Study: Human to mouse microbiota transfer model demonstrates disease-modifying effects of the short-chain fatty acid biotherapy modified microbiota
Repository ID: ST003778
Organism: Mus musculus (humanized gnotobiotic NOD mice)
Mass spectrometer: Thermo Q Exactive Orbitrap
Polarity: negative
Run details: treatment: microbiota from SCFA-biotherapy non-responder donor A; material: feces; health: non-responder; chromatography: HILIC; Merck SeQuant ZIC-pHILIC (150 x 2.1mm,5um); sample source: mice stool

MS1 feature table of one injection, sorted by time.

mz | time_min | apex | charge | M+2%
121.041 | 9.31 | 4.3e5 | - | -
376.103 | 9.31 | 3.9e5 | - | -
195.032 | 9.31 | 3.8e5 | - | -
373.112 | 9.31 | 3.2e5 | - | -
235.070 | 9.33 | 2.3e6 | - | -
131.035 | 9.33 | 8.1e5 | - | -
248.056 | 9.33 | 7.4e5 | - | -
191.082 | 9.33 | 7.4e5 | - | -
390.049 | 9.33 | 6.3e5 | - | -
187.049 | 9.33 | 4.8e5 | - | -
205.017 | 9.33 | 3.3e5 | - | -
134.047 | 9.34 | 1.9e6 | - | -
182.046 | 9.34 | 1.6e6 | - | -
150.056 | 9.34 | 1.0e6 | - | -
239.103 | 9.34 | 8.4e5 | - | -
371.218 | 9.34 | 8.4e5 | - | -
195.077 | 9.34 | 7.2e5 | - | -
337.077 | 9.34 | 4.9e5 | - | -
151.051 | 9.34 | 4.5e5 | - | -
335.060 | 9.34 | 4.2e5 | - | -
166.018 | 9.36 | 2.5e6 | - | -
190.018 | 9.36 | 1.9e6 | - | -
238.083 | 9.36 | 1.7e6 | - | -
382.113 | 9.36 | 3.8e5 | - | -
135.031 | 9.36 | 3.1e5 | - | -
268.094 | 9.37 | 5.7e5 | - | -
197.118 | 9.37 | 3.6e5 | - | -
290.067 | 9.37 | 2.9e5 | - | -
285.097 | 9.37 | 2.8e5 | - | -
277.080 | 9.37 | 2.8e5 | - | -
182.094 | 9.37 | 2.7e5 | - | -
110.976 | 9.39 | 2.8e6 | - | -
223.108 | 9.39 | 1.6e6 | 1 | -
399.082 | 9.39 | 9.4e5 | - | -
137.035 | 9.39 | 3.8e5 | - | -
407.111 | 9.39 | 3.3e5 | - | -
290.097 | 9.39 | 3.2e5 | - | -
276.073 | 9.40 | 2.5e6 | - | -
273.061 | 9.40 | 1.7e6 | - | -
123.056 | 9.40 | 6.3e5 | - | -
181.098 | 9.40 | 4.6e5 | - | -
271.130 | 9.40 | 4.6e5 | - | -
159.077 | 9.40 | 4.6e5 | - | -
308.086 | 9.42 | 1.7e6 | - | -
121.058 | 9.42 | 1.3e6 | - | -
116.072 | 9.42 | 9.8e5 | - | -
225.040 | 9.42 | 7.7e5 | - | -
173.093 | 9.42 | 6.4e5 | - | -
359.097 | 9.42 | 4.2e5 | - | -
209.046 | 9.42 | 3.1e5 | - | -
246.142 | 9.42 | 2.8e5 | - | -
121.029 | 9.43 | 1.0e6 | - | -
166.054 | 9.43 | 9.6e5 | - | -
240.028 | 9.43 | 5.8e5 | - | -
217.017 | 9.43 | 5.5e5 | - | -
402.138 | 9.43 | 3.7e5 | - | -
318.119 | 9.43 | 3.2e5 | - | -
226.082 | 9.43 | 2.9e5 | - | -
332.077 | 9.45 | 1.8e6 | 1 | -
126.019 | 9.45 | 1.7e6 | - | -
229.083 | 9.45 | 7.3e5 | - | -
153.037 | 9.45 | 7.0e5 | - | -
331.119 | 9.45 | 4.8e5 | - | -
213.088 | 9.46 | 1.2e6 | - | -
345.098 | 9.46 | 9.2e5 | - | -
337.140 | 9.46 | 4.3e5 | - | -
399.583 | 9.46 | 4.2e5 | - | -
217.082 | 9.46 | 3.4e5 | - | -
518.183 | 9.46 | 2.9e5 | - | -
215.092 | 9.46 | 2.9e5 | - | -
799.170 | 9.46 | 2.7e5 | - | -
204.051 | 9.48 | 1.2e6 | - | -
241.083 | 9.48 | 7.2e5 | - | -
432.122 | 9.48 | 5.2e5 | - | -
214.119 | 9.48 | 4.3e5 | - | -
259.093 | 9.48 | 3.4e5 | - | -
283.066 | 9.48 | 2.8e5 | - | -
219.175 | 9.48 | 2.8e5 | - | -
164.035 | 9.48 | 2.8e5 | - | -
123.045 | 9.49 | 1.3e6 | - | -
267.048 | 9.49 | 8.6e5 | - | -
201.022 | 9.49 | 6.9e5 | - | -
249.098 | 9.49 | 6.3e5 | - | -
392.146 | 9.49 | 3.8e5 | - | -
227.023 | 9.49 | 3.6e5 | - | -
307.068 | 9.49 | 3.4e5 | - | -
353.135 | 9.49 | 2.9e5 | - | -
222.088 | 9.49 | 2.7e5 | - | -
221.045 | 9.51 | 1.4e6 | - | -
144.103 | 9.51 | 8.0e5 | - | -
350.108 | 9.51 | 7.1e5 | - | -
401.134 | 9.51 | 6.7e5 | - | -
389.107 | 9.51 | 4.2e5 | - | -
431.119 | 9.52 | 2.4e6 | - | -
246.098 | 9.52 | 2.0e6 | - | -
208.028 | 9.52 | 1.9e6 | - | -
183.066 | 9.52 | 1.8e6 | 1 | -
282.110 | 9.52 | 1.0e6 | - | -
160.061 | 9.54 | 2.2e6 | - | -
196.028 | 9.54 | 1.6e6 | - | -
187.025 | 9.54 | 6.5e5 | - | -
306.097 | 9.54 | 5.2e5 | - | -
351.155 | 9.54 | 4.0e5 | - | -
262.111 | 9.54 | 3.6e5 | - | -
434.167 | 9.54 | 3.1e5 | - | -
157.062 | 9.54 | 3.0e5 | - | -
109.029 | 9.54 | 3.0e5 | - | -
164.058 | 9.55 | 2.6e6 | - | -
276.051 | 9.55 | 1.1e6 | - | -
404.174 | 9.55 | 6.6e5 | - | -
110.025 | 9.55 | 3.1e5 | - | -
278.070 | 9.57 | 1.8e6 | - | -
307.130 | 9.57 | 1.5e6 | 1 | -
162.023 | 9.57 | 8.4e5 | - | -
356.148 | 9.57 | 7.6e5 | - | -
201.051 | 9.58 | 9.5e5 | - | -
279.135 | 9.58 | 6.6e5 | - | -
308.161 | 9.58 | 4.2e5 | - | -
198.023 | 9.58 | 3.8e5 | - | -
342.132 | 9.58 | 3.4e5 | - | -
196.958 | 9.58 | 3.0e5 | - | -
204.087 | 9.60 | 2.7e6 | - | -
329.103 | 9.60 | 6.2e5 | - | -
214.035 | 9.60 | 5.3e5 | - | -
283.117 | 9.60 | 3.5e5 | - | -
175.025 | 9.61 | 2.0e6 | - | -
133.050 | 9.61 | 1.8e6 | - | -
246.061 | 9.61 | 5.2e5 | - | -
230.076 | 9.61 | 4.9e5 | - | -
256.118 | 9.61 | 3.9e5 | - | -
593.150 | 9.61 | 3.1e5 | - | -
191.020 | 9.63 | 4.2e5 | - | -
335.124 | 9.63 | 3.9e5 | - | -
400.124 | 9.63 | 2.8e5 | - | -
209.054 | 9.64 | 1.5e6 | - | -
302.087 | 9.64 | 1.1e6 | - | -
142.087 | 9.64 | 1.1e6 | - | -
236.067 | 9.64 | 5.4e5 | - | -
110.958 | 9.64 | 4.1e5 | - | -
140.035 | 9.64 | 3.6e5 | - | -
355.150 | 9.64 | 2.8e5 | - | -
262.039 | 9.64 | 2.7e5 | - | -
191.002 | 9.66 | 1.9e6 | - | -
255.070 | 9.66 | 1.6e6 | - | -
203.103 | 9.66 | 1.1e6 | - | -
198.088 | 9.66 | 1.0e6 | - | -
256.094 | 9.66 | 6.3e5 | - | -
273.087 | 9.66 | 4.9e5 | - | -
368.146 | 9.66 | 4.5e5 | - | -
233.012 | 9.66 | 4.3e5 | - | -
186.041 | 9.66 | 4.1e5 | - | -
300.072 | 9.66 | 3.4e5 | - | -
380.098 | 9.66 | 3.3e5 | - | -
127.051 | 9.66 | 3.3e5 | - | -
376.123 | 9.66 | 2.9e5 | - | -
276.087 | 9.66 | 2.8e5 | - | -
231.123 | 9.67 | 1.5e6 | - | -
262.129 | 9.67 | 4.6e5 | - | -
239.067 | 9.67 | 3.0e5 | - | -
205.091 | 9.67 | 2.9e5 | - | -
210.088 | 9.67 | 2.8e5 | - | -
211.028 | 9.69 | 1.5e6 | - | -
184.025 | 9.69 | 6.3e5 | - | -
367.150 | 9.69 | 3.6e5 | - | -
290.067 | 9.69 | 2.9e5 | - | -
245.093 | 9.70 | 2.1e6 | - | -
236.056 | 9.70 | 1.4e6 | - | -
375.119 | 9.70 | 5.1e5 | - | -
234.088 | 9.70 | 3.5e5 | - | -
155.054 | 9.70 | 3.4e5 | - | -
189.031 | 9.70 | 2.7e5 | - | -
234.098 | 9.72 | 1.1e6 | - | -
141.056 | 9.72 | 8.7e5 | - | -
223.028 | 9.72 | 4.4e5 | - | -
659.331 | 9.72 | 4.1e5 | - | -
204.030 | 9.72 | 2.9e5 | - | -
216.051 | 9.74 | 1.7e6 | - | -
342.167 | 9.74 | 1.3e6 | - | -
291.109 | 9.74 | 8.2e5 | - | -
173.065 | 9.74 | 7.0e5 | - | -
372.129 | 9.74 | 4.1e5 | - | -
344.147 | 9.74 | 3.7e5 | - | -
206.980 | 9.74 | 3.6e5 | - | -
259.055 | 9.74 | 2.8e5 | - | -
201.088 | 9.74 | 2.7e5 | - | -
337.093 | 9.74 | 2.7e5 | - | -
247.071 | 9.74 | 2.7e5 | - | -
176.986 | 9.75 | 5.0e5 | - | -
207.017 | 9.75 | 4.7e5 | - | -
168.030 | 9.75 | 3.5e5 | - | -
253.083 | 9.77 | 9.0e5 | - | -
206.013 | 9.77 | 5.4e5 | - | -
477.129 | 9.77 | 3.9e5 | - | -
291.072 | 9.77 | 3.5e5 | - | -
251.113 | 9.77 | 3.0e5 | - | -
190.072 | 9.78 | 8.1e5 | - | -
220.064 | 9.78 | 6.3e5 | - | -
170.046 | 9.78 | 6.2e5 | - | -
317.103 | 9.78 | 6.0e5 | - | -
147.057 | 9.78 | 5.5e5 | - | -
397.126 | 9.78 | 4.8e5 | - | -
248.113 | 9.78 | 2.7e5 | - | -
220.082 | 9.81 | 1.1e6 | - | -
451.065 | 9.81 | 1.1e6 | - | -
262.002 | 9.81 | 3.7e5 | - | -
386.145 | 9.81 | 3.6e5 | - | -
258.051 | 9.83 | 2.5e6 | - | -
143.035 | 9.83 | 1.4e6 | - | -
176.056 | 9.83 | 9.9e5 | - | -
431.095 | 9.83 | 4.1e5 | - | -
215.103 | 9.83 | 4.0e5 | - | -
216.033 | 9.83 | 3.8e5 | - | -
194.045 | 9.83 | 3.7e5 | - | -
274.129 | 9.83 | 3.2e5 | - | -
283.081 | 9.83 | 2.9e5 | - | -
200.056 | 9.84 | 2.9e6 | 1 | -
303.156 | 9.84 | 1.3e6 | - | -
181.017 | 9.84 | 7.0e5 | - | -
271.045 | 9.84 | 4.9e5 | - | -
149.045 | 9.84 | 4.7e5 | - | -
196.992 | 9.84 | 4.5e5 | - | -
257.102 | 9.84 | 2.9e5 | - | -
355.150 | 9.84 | 2.9e5 | - | -
301.035 | 9.86 | 1.0e6 | - | -
193.017 | 9.86 | 9.6e5 | - | -
265.044 | 9.86 | 7.6e5 | - | -
260.077 | 9.86 | 4.5e5 | - | -
264.087 | 9.86 | 3.7e5 | - | -
156.078 | 9.86 | 3.5e5 | - | -
116.035 | 9.86 | 3.1e5 | - | -
210.991 | 9.86 | 2.7e5 | - | -
251.103 | 9.87 | 6.0e5 | - | -
282.029 | 9.87 | 5.3e5 | - | -
324.023 | 9.87 | 4.2e5 | - | -
279.038 | 9.87 | 4.2e5 | - | -
381.166 | 9.87 | 2.8e5 | - | -
333.166 | 9.87 | 2.7e5 | - | -
292.104 | 9.89 | 1.7e6 | - | -
349.113 | 9.89 | 6.3e5 | - | -
248.077 | 9.89 | 3.4e5 | - | -
151.074 | 9.89 | 3.0e5 | - | -
208.061 | 9.89 | 2.8e5 | - | -
165.022 | 9.90 | 2.2e6 | - | -
306.058 | 9.90 | 5.7e5 | - | -
290.124 | 9.90 | 5.3e5 | - | -
342.082 | 9.90 | 4.3e5 | - | -
327.044 | 9.90 | 4.0e5 | - | -
366.119 | 9.90 | 3.1e5 | - | -
137.024 | 9.90 | 2.9e5 | - | -
174.099 | 9.92 | 2.2e6 | - | -
248.057 | 9.92 | 4.7e5 | - | -
309.100 | 9.92 | 3.3e5 | - | -
99.045 | 9.92 | 3.0e5 | - | -
408.115 | 9.93 | 2.1e6 | 1 | -
227.067 | 9.93 | 7.7e5 | - | -
228.051 | 9.93 | 3.6e5 | - | -
355.102 | 9.93 | 3.1e5 | - | -
334.060 | 9.93 | 2.9e5 | - | -
263.023 | 9.95 | 6.7e5 | - | -
237.087 | 9.95 | 4.9e5 | - | -
388.113 | 9.95 | 3.5e5 | - | -
285.109 | 9.96 | 2.0e6 | - | -
167.035 | 9.96 | 1.1e6 | - | -
147.030 | 9.96 | 9.7e5 | - | -
218.103 | 9.96 | 7.9e5 | - | -
147.045 | 9.96 | 5.1e5 | - | -
324.080 | 9.96 | 4.1e5 | - | -
323.124 | 9.96 | 3.4e5 | - | -
247.028 | 9.96 | 2.8e5 | - | -
265.071 | 9.96 | 2.7e5 | - | -
193.050 | 9.98 | 7.9e5 | - | -
261.134 | 9.98 | 7.0e5 | - | -
100.053 | 9.98 | 5.5e5 | - | -
129.019 | 9.98 | 4.8e5 | - | -
281.066 | 9.98 | 4.6e5 | - | -
174.041 | 9.98 | 3.5e5 | - | -
275.101 | 9.99 | 1.4e6 | - | -
173.082 | 9.99 | 1.1e6 | - | -
327.119 | 9.99 | 4.9e5 | - | -
365.196 | 9.99 | 3.9e5 | - | -
412.172 | 9.99 | 3.8e5 | - | -
279.109 | 9.99 | 3.4e5 | - | -
201.113 | 10.01 | 2.0e6 | - | -
122.066 | 10.01 | 1.2e6 | - | -
379.150 | 10.01 | 7.9e5 | 1 | -
171.030 | 10.01 | 6.4e5 | - | -
353.134 | 10.01 | 4.3e5 | - | -
407.132 | 10.01 | 3.8e5 | - | -
237.124 | 10.01 | 3.6e5 | - | -
465.151 | 10.01 | 3.6e5 | - | -
171.041 | 10.01 | 3.1e5 | - | -
182.095 | 10.01 | 2.7e5 | - | -
323.077 | 10.02 | 2.2e6 | - | -
343.150 | 10.02 | 6.4e5 | - | -
305.160 | 10.02 | 5.1e5 | - | -
287.023 | 10.02 | 4.0e5 | - | -
111.045 | 10.02 | 3.4e5 | - | -
430.134 | 10.02 | 3.1e5 | - | -
246.061 | 10.02 | 2.8e5 | - | -
270.061 | 10.04 | 4.8e5 | - | -
399.186 | 10.04 | 3.5e5 | - | -
400.124 | 10.04 | 3.3e5 | - | -
264.087 | 10.04 | 2.9e5 | - | -
271.102 | 10.05 | 4.1e5 | - | -
347.096 | 10.05 | 3.2e5 | - | -
295.081 | 10.05 | 3.0e5 | - | -
162.056 | 10.05 | 2.9e5 | - | -
378.119 | 10.05 | 2.8e5 | - | -
258.098 | 10.07 | 1.5e6 | - | -
228.978 | 10.07 | 1.3e6 | - | -
387.108 | 10.07 | 1.3e6 | - | -
206.976 | 10.07 | 7.0e5 | - | -
207.029 | 10.07 | 6.0e5 | - | -
257.114 | 10.07 | 4.6e5 | - | -
222.099 | 10.07 | 4.5e5 | - | -
273.081 | 10.07 | 3.9e5 | - | -
415.123 | 10.07 | 2.7e5 | - | -
331.102 | 10.08 | 1.2e6 | - | -
293.067 | 10.08 | 3.1e5 | - | -
389.107 | 10.10 | 3.9e5 | - | -
373.112 | 10.10 | 2.8e5 | - | -
563.139 | 10.11 | 1.4e6 | 1 | -
158.046 | 10.11 | 1.2e6 | - | -
149.072 | 10.11 | 1.2e6 | - | -
281.033 | 10.11 | 3.6e5 | - | -
513.090 | 10.11 | 2.9e5 | - | -
258.061 | 10.11 | 2.9e5 | - | -
326.087 | 10.14 | 4.0e5 | - | -
87.045 | 10.14 | 3.2e5 | - | -
394.113 | 10.14 | 3.0e5 | - | -
344.098 | 10.14 | 3.0e5 | - | -
209.093 | 10.14 | 2.9e5 | - | -
261.087 | 10.16 | 5.0e5 | - | -
244.118 | 10.16 | 4.9e5 | - | -
259.045 | 10.16 | 3.1e5 | - | -
157.013 | 10.17 | 6.4e5 | - | -
347.125 | 10.17 | 4.8e5 | - | -
357.082 | 10.17 | 2.8e5 | - | -
349.094 | 10.17 | 2.8e5 | - | -
276.073 | 10.19 | 9.2e5 | - | -
272.113 | 10.19 | 4.2e5 | - | -
121.029 | 10.19 | 4.1e5 | - | -
593.149 | 10.19 | 3.6e5 | - | -
399.178 | 10.19 | 3.3e5 | - | -
194.082 | 10.19 | 3.0e5 | - | -
154.014 | 10.19 | 2.9e5 | - | -
159.066 | 10.19 | 2.8e5 | - | -
181.050 | 10.20 | 1.0e6 | - | -
141.019 | 10.20 | 9.6e5 | - | -
172.025 | 10.20 | 6.5e5 | - | -
223.082 | 10.20 | 5.1e5 | - | -
87.009 | 10.20 | 5.0e5 | - | -
339.119 | 10.20 | 4.9e5 | - | -
260.086 | 10.20 | 4.7e5 | - | -
199.097 | 10.20 | 4.7e5 | - | -
273.038 | 10.20 | 3.5e5 | - | -
395.096 | 10.20 | 3.1e5 | - | -
192.067 | 10.20 | 2.7e5 | - | -
228.099 | 10.22 | 1.6e6 | - | -
267.018 | 10.22 | 1.4e6 | - | -
230.066 | 10.22 | 9.4e5 | - | -
273.073 | 10.22 | 3.4e5 | - | -
384.130 | 10.22 | 2.8e5 | - | -
292.140 | 10.23 | 1.5e6 | - | -
147.066 | 10.23 | 8.2e5 | - | -
112.051 | 10.23 | 4.6e5 | - | -
197.082 | 10.23 | 2.8e5 | - | -
110.036 | 10.25 | 1.0e6 | - | -
288.082 | 10.25 | 7.2e5 | - | -
266.089 | 10.25 | 4.4e5 | - | -
212.093 | 10.25 | 2.9e5 | - | -
319.103 | 10.25 | 2.9e5 | - | -
129.056 | 10.25 | 2.8e5 | - | -
220.072 | 10.26 | 2.1e6 | - | -
570.133 | 10.26 | 4.0e5 | - | -
213.007 | 10.26 | 3.5e5 | - | -
202.044 | 10.26 | 2.8e5 | - | -
149.082 | 10.28 | 8.5e5 | - | -
195.066 | 10.28 | 6.5e5 | - | -
273.182 | 10.28 | 6.3e5 | - | -
539.139 | 10.28 | 3.2e5 | - | -
332.098 | 10.28 | 3.1e5 | - | -
237.040 | 10.29 | 3.8e5 | - | -
367.150 | 10.29 | 3.2e5 | - | -
392.120 | 10.29 | 3.2e5 | - | -
282.121 | 10.29 | 2.7e5 | - | -
239.067 | 10.31 | 2.8e6 | 1 | -
153.039 | 10.31 | 4.0e5 | - | -
315.120 | 10.31 | 3.1e5 | - | -
397.161 | 10.31 | 2.8e5 | - | -
237.098 | 10.32 | 2.6e6 | - | -
176.046 | 10.32 | 8.0e5 | - | -
410.131 | 10.32 | 3.0e5 | - | -
307.129 | 10.34 | 1.0e6 | - | -
326.109 | 10.34 | 7.8e5 | - | -
294.084 | 10.34 | 4.3e5 | - | -
399.151 | 10.34 | 2.9e5 | - | -
181.036 | 10.35 | 2.4e6 | - | -
265.093 | 10.35 | 1.1e6 | - | -
184.072 | 10.35 | 8.4e5 | - | -
